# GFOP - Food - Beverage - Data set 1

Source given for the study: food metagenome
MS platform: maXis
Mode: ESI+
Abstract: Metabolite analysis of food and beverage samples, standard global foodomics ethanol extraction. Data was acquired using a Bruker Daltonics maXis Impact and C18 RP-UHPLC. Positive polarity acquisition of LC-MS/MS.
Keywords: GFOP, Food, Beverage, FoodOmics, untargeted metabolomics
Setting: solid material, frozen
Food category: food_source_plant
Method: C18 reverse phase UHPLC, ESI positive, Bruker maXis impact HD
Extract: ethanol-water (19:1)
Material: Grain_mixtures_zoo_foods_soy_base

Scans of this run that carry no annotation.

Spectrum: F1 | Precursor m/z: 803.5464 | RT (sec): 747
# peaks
    m=86.0973;h=8
    m=99.0797;h=4
    m=146.9815;h=77
    m=175.1279;h=5
    m=177.1087;h=5
    m=233.1745;h=5
    m=307.2612;h=8
    m=409.2664;h=6
    m=439.2784;h=6
    m=446.7839;h=5
    m=447.2991;h=8
    m=467.3044;h=8
    m=468.3061;h=5
    m=496.3236;h=4
    m=497.3229;h=6
    m=504.3401;h=7
    m=505.3415;h=6
    m=526.3375;h=5
    m=554.3690;h=5
    m=555.8751;h=5
    m=563.3886;h=5
    m=583.3842;h=5
    m=601.5179;h=37
    m=602.5207;h=10
    m=619.4496;h=5
    m=623.5012;h=84
    m=624.5057;h=21
    m=725.8215;h=5
    m=737.5003;h=4
    m=743.4595;h=7
    m=747.4916;h=73
    m=748.5001;h=35
    m=749.5012;h=5
    m=795.5446;h=7
    m=800.5677;h=7
    m=803.5494;h=100

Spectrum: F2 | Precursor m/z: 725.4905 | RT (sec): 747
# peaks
    m=115.0742;h=3
    m=117.0910;h=7
    m=157.1033;h=3
    m=175.1341;h=4
    m=233.1748;h=6
    m=371.2384;h=4
    m=374.2301;h=3
    m=380.2439;h=6
    m=380.7412;h=5
    m=389.2524;h=5
    m=409.2666;h=6
    m=409.7685;h=5
    m=429.2820;h=4
    m=438.2901;h=10
    m=438.7884;h=3
    m=447.2887;h=6
    m=467.3127;h=11
    m=496.3318;h=6
    m=505.3340;h=5
    m=525.3536;h=6
    m=525.8547;h=3
    m=554.3840;h=4
    m=554.8588;h=3
    m=602.5232;h=5
    m=603.5366;h=8
    m=604.5328;h=5
    m=621.3973;h=4
    m=622.4173;h=3
    m=624.5002;h=7
    m=625.5206;h=7
    m=642.4258;h=4
    m=679.4591;h=5
    m=722.4264;h=3
    m=722.4937;h=3
    m=723.4948;h=4
    m=725.4948;h=100

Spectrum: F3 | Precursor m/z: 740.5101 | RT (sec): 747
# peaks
    m=99.0804;h=3
    m=120.9660;h=11
    m=164.0079;h=30
    m=233.1759;h=4
    m=389.2569;h=3
    m=438.2940;h=4
    m=441.2271;h=4
    m=459.1952;h=3
    m=460.2946;h=3
    m=518.3477;h=5
    m=547.3731;h=3
    m=577.5201;h=23
    m=578.5189;h=5
    m=599.4984;h=23
    m=600.5032;h=11
    m=601.4951;h=4
    m=603.5360;h=8
    m=697.4856;h=13
    m=698.4846;h=10
    m=723.4938;h=4
    m=736.4850;h=3
    m=736.7344;h=10
    m=736.9813;h=23
    m=737.2338;h=19
    m=737.4977;h=14
    m=737.7399;h=4
    m=737.9911;h=3
    m=740.5080;h=100

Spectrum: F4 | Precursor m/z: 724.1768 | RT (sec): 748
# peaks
    m=87.0449;h=19
    m=117.0907;h=21
    m=120.9636;h=50
    m=133.0921;h=21
    m=175.1352;h=39
    m=186.1236;h=27
    m=351.2239;h=51
    m=380.2484;h=41
    m=389.2484;h=25
    m=409.2639;h=42
    m=437.2763;h=30
    m=438.2815;h=24
    m=439.2914;h=20
    m=447.2903;h=60
    m=467.3089;h=56
    m=467.7917;h=22
    m=468.3117;h=19
    m=496.3278;h=43
    m=497.3432;h=20
    m=505.3289;h=29
    m=554.3684;h=32
    m=563.3720;h=20
    m=601.5229;h=85
    m=602.5207;h=33
    m=603.5358;h=48
    m=621.4157;h=47
    m=623.5037;h=100
    m=624.5017;h=47
    m=625.5185;h=48
    m=626.5110;h=27
    m=679.4541;h=47
    m=721.3758;h=19
    m=721.4644;h=58
    m=722.2365;h=21
    m=722.4943;h=43

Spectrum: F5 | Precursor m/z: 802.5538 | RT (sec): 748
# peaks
    m=86.0974;h=23
    m=99.0808;h=11
    m=115.0782;h=8
    m=146.9818;h=100
    m=175.0984;h=8
    m=215.1427;h=9
    m=291.2145;h=10
    m=307.2642;h=9
    m=381.2290;h=8
    m=409.2675;h=11
    m=410.7594;h=11
    m=438.2799;h=11
    m=439.2778;h=9
    m=497.3222;h=12
    m=497.8280;h=11
    m=502.3261;h=11
    m=505.3402;h=11
    m=507.3137;h=9
    m=526.3428;h=24
    m=555.3588;h=10
    m=601.5204;h=51
    m=602.5295;h=15
    m=619.4657;h=18
    m=621.4140;h=9
    m=623.5038;h=91
    m=624.5048;h=28
    m=642.9342;h=14
    m=679.4507;h=8
    m=700.4722;h=9
    m=739.4770;h=9
    m=743.4691;h=8
    m=747.4941;h=94
    m=748.4936;h=24
    m=795.5376;h=9
    m=800.2952;h=17

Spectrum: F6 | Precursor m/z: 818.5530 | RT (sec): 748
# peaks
    m=307.2678;h=5
    m=308.2655;h=5
    m=389.2397;h=4
    m=409.2687;h=5
    m=490.3116;h=4
    m=519.3289;h=5
    m=525.3466;h=4
    m=563.3719;h=4
    m=606.3932;h=5
    m=614.3922;h=4
    m=635.4291;h=4
    m=667.4156;h=4
    m=737.4996;h=4
    m=815.5522;h=4
    m=817.0386;h=6
    m=818.5526;h=100

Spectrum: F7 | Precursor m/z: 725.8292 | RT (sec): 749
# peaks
    m=175.1338;h=7
    m=244.1674;h=3
    m=313.2023;h=2
    m=351.2270;h=2
    m=371.2384;h=2
    m=380.2426;h=6
    m=380.7481;h=3
    m=389.2484;h=5
    m=409.2697;h=6
    m=409.7625;h=3
    m=438.2881;h=8
    m=438.7884;h=4
    m=447.2893;h=6
    m=448.3081;h=2
    m=467.3122;h=7
    m=467.8175;h=3
    m=496.3263;h=4
    m=496.8305;h=5
    m=505.3313;h=6
    m=525.3487;h=2
    m=525.8506;h=4
    m=526.3477;h=2
    m=554.3753;h=5
    m=563.3712;h=4
    m=564.3737;h=2
    m=583.3932;h=4
    m=603.5328;h=8
    m=621.4152;h=6
    m=622.4208;h=2
    m=624.5017;h=2
    m=625.5175;h=7
    m=626.5240;h=3
    m=664.4064;h=2
    m=679.4583;h=5
    m=723.4979;h=4
    m=725.8292;h=100

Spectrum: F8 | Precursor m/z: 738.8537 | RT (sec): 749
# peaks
    m=120.9675;h=23
    m=164.0085;h=98
    m=380.2461;h=8
    m=429.7780;h=10
    m=431.2752;h=11
    m=447.2950;h=10
    m=460.8137;h=8
    m=467.3117;h=12
    m=496.3306;h=14
    m=505.3351;h=12
    m=563.3810;h=10
    m=577.5198;h=60
    m=578.5284;h=22
    m=599.4985;h=67
    m=600.4980;h=19
    m=665.4489;h=8
    m=697.4773;h=47
    m=698.4924;h=13
    m=736.4846;h=58
    m=736.7363;h=100
    m=736.9827;h=78
    m=737.2377;h=41

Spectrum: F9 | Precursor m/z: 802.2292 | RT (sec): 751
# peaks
    m=86.0969;h=11
    m=99.0792;h=9
    m=146.9823;h=100
    m=265.2540;h=9
    m=307.2594;h=9
    m=381.2411;h=8
    m=439.2784;h=13
    m=460.2969;h=8
    m=526.3345;h=9
    m=555.3634;h=8
    m=601.5223;h=33
    m=602.5268;h=9
    m=619.4589;h=9
    m=623.5032;h=86
    m=624.5074;h=24
    m=671.9516;h=8
    m=744.4625;h=10
    m=747.4945;h=79
    m=748.4966;h=27
    m=795.5242;h=8
    m=800.5587;h=12

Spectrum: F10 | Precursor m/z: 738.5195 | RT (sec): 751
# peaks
    m=120.9653;h=34
    m=164.0073;h=75
    m=215.1432;h=10
    m=233.1709;h=10
    m=373.2346;h=10
    m=459.1905;h=15
    m=460.2990;h=15
    m=461.1985;h=10
    m=467.3078;h=11
    m=496.3344;h=15
    m=577.5164;h=66
    m=578.5170;h=19
    m=599.5056;h=67
    m=600.4994;h=25
    m=621.4200;h=13
    m=636.4445;h=10
    m=697.4738;h=49
    m=698.4884;h=19
    m=735.1586;h=11
    m=735.8292;h=11
    m=736.4855;h=75
    m=736.7403;h=100
    m=736.9831;h=74

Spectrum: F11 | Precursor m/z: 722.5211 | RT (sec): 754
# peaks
    m=99.0815;h=26
    m=117.0920;h=75
    m=120.9666;h=46
    m=215.1465;h=29
    m=313.1996;h=26
    m=351.2206;h=36
    m=380.7519;h=27
    m=389.2499;h=45
    m=409.2646;h=69
    m=409.7712;h=36
    m=438.2853;h=82
    m=438.7908;h=41
    m=447.2924;h=46
    m=467.3075;h=65
    m=467.8157;h=35
    m=496.3264;h=29
    m=496.8301;h=49
    m=505.3346;h=44
    m=525.3478;h=37
    m=525.8571;h=36
    m=554.3702;h=33
    m=563.3818;h=36
    m=577.5153;h=32
    m=578.5211;h=100
    m=583.3914;h=42
    m=601.5204;h=49
    m=603.5272;h=33
    m=604.5312;h=26
    m=621.4224;h=40
    m=621.4860;h=31
    m=623.4980;h=58
    m=624.5044;h=27
    m=625.5121;h=47
    m=626.5099;h=26
    m=679.4628;h=42
    m=719.4514;h=37

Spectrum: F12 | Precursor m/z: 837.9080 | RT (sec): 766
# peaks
    m=99.0807;h=4
    m=117.0930;h=5
    m=133.0886;h=4
    m=157.1217;h=5
    m=175.1333;h=3
    m=233.1708;h=4
    m=263.2284;h=3
    m=284.2032;h=3
    m=307.2609;h=11
    m=380.2496;h=5
    m=389.2583;h=4
    m=403.2423;h=4
    m=409.2680;h=4
    m=438.7822;h=3
    m=461.2930;h=6
    m=490.3087;h=4
    m=505.3320;h=4
    m=506.2993;h=4
    m=519.8307;h=4
    m=548.3456;h=4
    m=613.9061;h=3
    m=664.9379;h=4
    m=796.5542;h=4
    m=834.2877;h=3
    m=837.9013;h=100

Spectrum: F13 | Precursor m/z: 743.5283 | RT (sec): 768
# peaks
    m=120.9661;h=15
    m=164.0074;h=54
    m=186.1233;h=36
    m=351.2243;h=15
    m=380.2526;h=14
    m=409.2635;h=18
    m=438.2910;h=18
    m=467.3142;h=12
    m=496.3314;h=27
    m=496.8327;h=17
    m=577.5139;h=40
    m=578.5241;h=25
    m=599.5028;h=60
    m=600.4959;h=21
    m=603.5390;h=33
    m=604.5429;h=12
    m=621.4211;h=17
    m=679.4603;h=16
    m=697.4752;h=51
    m=698.4832;h=23
    m=740.0057;h=29
    m=740.2426;h=58
    m=740.5034;h=100
    m=740.7385;h=56
    m=740.9927;h=39
    m=741.4615;h=12
    m=741.5240;h=27

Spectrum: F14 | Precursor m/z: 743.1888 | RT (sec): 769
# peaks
    m=117.0916;h=16
    m=120.9690;h=20
    m=164.0069;h=61
    m=186.1266;h=11
    m=233.1757;h=13
    m=342.2239;h=11
    m=380.2397;h=11
    m=389.2524;h=20
    m=409.2655;h=21
    m=438.2908;h=17
    m=447.2931;h=13
    m=467.3095;h=22
    m=496.3270;h=20
    m=496.8316;h=12
    m=505.3370;h=12
    m=525.3454;h=13
    m=525.8478;h=10
    m=554.8663;h=12
    m=577.5181;h=32
    m=578.5208;h=15
    m=599.5001;h=47
    m=600.4955;h=11
    m=603.5349;h=34
    m=604.5392;h=13
    m=621.4079;h=13
    m=697.4770;h=23
    m=698.4750;h=12
    m=739.9833;h=40
    m=740.2408;h=77
    m=740.4988;h=100
    m=740.7391;h=37
    m=740.9994;h=21
    m=741.5277;h=23

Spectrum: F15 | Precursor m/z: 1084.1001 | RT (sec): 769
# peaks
    m=83.0850;h=5
    m=89.0603;h=4
    m=133.0872;h=18
    m=169.1187;h=5
    m=195.1234;h=11
    m=199.1659;h=4
    m=245.2265;h=17
    m=263.2347;h=15
    m=283.1781;h=7
    m=289.2458;h=4
    m=307.2626;h=100
    m=308.2672;h=26
    m=309.2758;h=4
    m=585.4016;h=5
    m=821.6151;h=7
    m=822.6113;h=8
    m=865.6317;h=10
    m=882.5178;h=4
    m=883.0380;h=10
    m=883.5323;h=6
    m=1084.0973;h=74

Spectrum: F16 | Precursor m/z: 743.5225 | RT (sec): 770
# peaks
    m=117.0944;h=20
    m=120.9662;h=21
    m=157.1244;h=19
    m=164.0100;h=74
    m=175.1340;h=44
    m=380.2482;h=38
    m=389.2497;h=23
    m=409.2699;h=33
    m=438.2887;h=51
    m=438.7917;h=29
    m=447.2858;h=25
    m=467.3083;h=42
    m=496.3294;h=21
    m=496.8276;h=27
    m=505.3340;h=21
    m=525.3497;h=38
    m=554.3708;h=43
    m=563.3789;h=24
    m=577.5170;h=30
    m=578.5200;h=22
    m=599.5037;h=55
    m=600.5051;h=33
    m=603.5297;h=40
    m=604.5339;h=22
    m=621.4193;h=26
    m=622.4224;h=20
    m=697.4807;h=30
    m=698.4741;h=20
    m=737.5007;h=33
    m=739.9843;h=57
    m=740.2387;h=100
    m=740.4955;h=100
    m=740.7401;h=94
    m=740.9923;h=55
    m=741.4802;h=22
    m=741.5371;h=44

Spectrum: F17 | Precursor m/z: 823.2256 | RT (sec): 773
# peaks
    m=117.0928;h=5
    m=175.1331;h=4
    m=307.2659;h=11
    m=389.2512;h=5
    m=438.2780;h=5
    m=439.2730;h=5
    m=468.3058;h=5
    m=496.3235;h=4
    m=497.3194;h=6
    m=505.3318;h=5
    m=554.3711;h=7
    m=658.4393;h=5
    m=672.4534;h=5
    m=679.4693;h=6
    m=820.5489;h=8
    m=820.7891;h=18
    m=821.0430;h=15
    m=821.2940;h=15
    m=821.5358;h=13
    m=823.2277;h=100

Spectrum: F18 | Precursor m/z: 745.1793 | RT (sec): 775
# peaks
    m=99.0802;h=2
    m=117.0901;h=5
    m=148.9956;h=2
    m=157.1046;h=2
    m=175.1307;h=2
    m=186.1237;h=3
    m=265.2566;h=2
    m=313.1986;h=4
    m=322.2013;h=3
    m=342.2186;h=2
    m=351.2193;h=3
    m=371.2425;h=3
    m=380.2451;h=2
    m=380.7483;h=4
    m=389.2463;h=3
    m=409.2650;h=6
    m=438.2834;h=5
    m=438.7894;h=3
    m=447.2938;h=7
    m=448.2996;h=2
    m=467.3112;h=7
    m=467.8111;h=2
    m=496.3316;h=6
    m=496.8296;h=3
    m=505.3335;h=4
    m=506.3409;h=3
    m=525.3450;h=3
    m=554.3660;h=3
    m=554.8737;h=3
    m=563.3727;h=4
    m=603.5410;h=5
    m=621.4142;h=4
    m=679.4551;h=6
    m=737.5050;h=5
    m=743.4795;h=4
    m=745.1774;h=100

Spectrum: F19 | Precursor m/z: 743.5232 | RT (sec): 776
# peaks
    m=117.0910;h=16
    m=120.9668;h=24
    m=164.0082;h=45
    m=175.1338;h=17
    m=351.2277;h=19
    m=380.2487;h=20
    m=389.2577;h=17
    m=409.2691;h=15
    m=409.7669;h=18
    m=438.2882;h=24
    m=438.7885;h=18
    m=447.2949;h=24
    m=467.3143;h=42
    m=467.8044;h=25
    m=496.3297;h=46
    m=505.3323;h=31
    m=525.3530;h=24
    m=525.8489;h=14
    m=526.3505;h=14
    m=563.3811;h=21
    m=577.5189;h=33
    m=579.5217;h=14
    m=599.4938;h=32
    m=603.5321;h=27
    m=604.5519;h=14
    m=621.4139;h=22
    m=679.4641;h=15
    m=680.4632;h=14
    m=697.4736;h=24
    m=737.5023;h=31
    m=739.9913;h=36
    m=740.2375;h=71
    m=740.4888;h=100
    m=740.7419;h=37
    m=740.9878;h=28
    m=741.5055;h=18

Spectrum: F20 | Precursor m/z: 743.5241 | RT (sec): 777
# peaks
    m=120.9668;h=25
    m=157.1035;h=25
    m=164.0073;h=59
    m=175.1329;h=21
    m=186.1239;h=27
    m=351.7237;h=21
    m=371.2433;h=25
    m=380.2456;h=26
    m=380.7447;h=21
    m=389.2545;h=35
    m=409.2622;h=35
    m=438.2844;h=41
    m=447.2889;h=22
    m=467.3092;h=59
    m=467.8117;h=42
    m=496.3338;h=40
    m=496.8326;h=37
    m=505.3346;h=43
    m=525.3545;h=35
    m=554.3680;h=28
    m=554.8785;h=33
    m=563.3743;h=31
    m=577.5145;h=55
    m=599.4981;h=51
    m=600.5018;h=37
    m=603.5318;h=44
    m=621.4207;h=35
    m=697.4720;h=25
    m=698.4738;h=28
    m=737.5016;h=32
    m=739.9854;h=39
    m=740.2411;h=91
    m=740.5031;h=100
    m=740.7377;h=38
    m=740.9865;h=40
    m=741.5238;h=29

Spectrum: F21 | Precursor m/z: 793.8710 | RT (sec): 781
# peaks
    m=117.0917;h=7
    m=146.9805;h=6
    m=172.1075;h=5
    m=175.1359;h=7
    m=184.0752;h=5
    m=366.2321;h=6
    m=409.7707;h=5
    m=424.2690;h=6
    m=438.2863;h=9
    m=453.2903;h=8
    m=467.3045;h=6
    m=482.3077;h=10
    m=496.3212;h=7
    m=496.8406;h=6
    m=505.3217;h=4
    m=509.3278;h=4
    m=511.3332;h=5
    m=525.3474;h=5
    m=540.3547;h=5
    m=540.8552;h=6
    m=598.9044;h=5
    m=621.4042;h=5
    m=627.4189;h=4
    m=651.4164;h=4
    m=679.4539;h=5
    m=680.4618;h=4
    m=737.4935;h=4
    m=745.1702;h=5
    m=747.4879;h=6
    m=777.0035;h=6
    m=780.5419;h=6
    m=793.8739;h=100

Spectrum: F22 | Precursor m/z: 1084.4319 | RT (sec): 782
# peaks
    m=89.0601;h=3
    m=111.1168;h=5
    m=123.1153;h=4
    m=133.0851;h=15
    m=141.0887;h=3
    m=151.1484;h=5
    m=175.1484;h=4
    m=177.1134;h=5
    m=179.1804;h=4
    m=195.1239;h=6
    m=239.1485;h=8
    m=245.2263;h=12
    m=263.2374;h=24
    m=264.2435;h=4
    m=283.1747;h=3
    m=307.2636;h=100
    m=308.2652;h=29
    m=309.2774;h=5
    m=327.1969;h=7
    m=351.2886;h=4
    m=501.3766;h=4
    m=541.3690;h=5
    m=772.4649;h=5
    m=787.5163;h=4
    m=794.9747;h=4
    m=821.6085;h=7
    m=822.6238;h=5
    m=865.6446;h=7
    m=866.6506;h=5
    m=882.5414;h=5
    m=883.0347;h=5
    m=891.6098;h=4
    m=909.6592;h=3
    m=1082.4102;h=3
    m=1082.7550;h=5
    m=1084.4354;h=57

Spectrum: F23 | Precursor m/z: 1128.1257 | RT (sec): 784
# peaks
    m=109.1022;h=3
    m=111.1170;h=4
    m=121.1006;h=4
    m=123.1157;h=3
    m=133.0862;h=9
    m=144.0820;h=2
    m=147.1168;h=3
    m=151.1470;h=3
    m=177.1198;h=3
    m=193.1604;h=3
    m=195.1234;h=5
    m=221.1409;h=4
    m=239.1503;h=4
    m=245.2270;h=13
    m=246.2253;h=4
    m=263.2374;h=20
    m=264.2339;h=4
    m=281.2485;h=3
    m=283.1752;h=4
    m=307.2632;h=100
    m=308.2663;h=20
    m=309.2744;h=7
    m=319.2115;h=3
    m=327.2029;h=3
    m=629.4273;h=3
    m=673.4484;h=3
    m=780.5370;h=3
    m=794.4821;h=3
    m=904.5471;h=6
    m=905.0386;h=4
    m=948.5691;h=4
    m=949.0748;h=7
    m=949.5776;h=6
    m=1045.1733;h=4
    m=1125.8156;h=3
    m=1128.1229;h=42

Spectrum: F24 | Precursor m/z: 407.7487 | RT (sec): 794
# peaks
    m=86.0968;h=40
    m=95.0867;h=20
    m=102.0897;h=23
    m=124.9996;h=59
    m=130.9998;h=26
    m=140.9830;h=23
    m=143.0029;h=33
    m=145.0178;h=17
    m=153.0219;h=21
    m=154.9953;h=21
    m=159.0115;h=32
    m=163.0165;h=100
    m=165.0207;h=22
    m=167.0109;h=19
    m=167.0371;h=16
    m=169.0144;h=24
    m=174.9901;h=66
    m=176.9843;h=22
    m=181.0280;h=35
    m=183.0298;h=17
    m=184.0730;h=98
    m=184.9879;h=21
    m=185.0146;h=18
    m=187.0089;h=20
    m=189.0058;h=78
    m=191.0019;h=19
    m=193.0462;h=17
    m=198.9968;h=22
    m=199.0226;h=18
    m=201.0006;h=22
    m=203.0182;h=41
    m=205.0277;h=17
    m=258.0061;h=24
    m=334.1598;h=24
    m=335.1643;h=62
    m=351.1591;h=18

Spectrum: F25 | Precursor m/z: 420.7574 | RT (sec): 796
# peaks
    m=86.0979;h=23
    m=125.0002;h=34
    m=131.0014;h=13
    m=142.9993;h=10
    m=145.0168;h=9
    m=149.0250;h=10
    m=155.0085;h=10
    m=163.0163;h=74
    m=164.0175;h=12
    m=167.0345;h=13
    m=174.9904;h=22
    m=181.0256;h=20
    m=184.0727;h=75
    m=187.0052;h=12
    m=189.0064;h=30
    m=191.0031;h=14
    m=199.0029;h=13
    m=203.0209;h=15
    m=205.0175;h=9
    m=255.0686;h=17
    m=256.0043;h=11
    m=258.0101;h=10
    m=282.0982;h=9
    m=283.1074;h=9
    m=331.1335;h=14
    m=333.1538;h=39
    m=334.1699;h=10
    m=335.1673;h=100
    m=336.1687;h=37
    m=337.1693;h=15
    m=337.2088;h=9
    m=351.1658;h=13
    m=352.1804;h=14
    m=353.1803;h=24
    m=354.1895;h=15
    m=355.1956;h=32
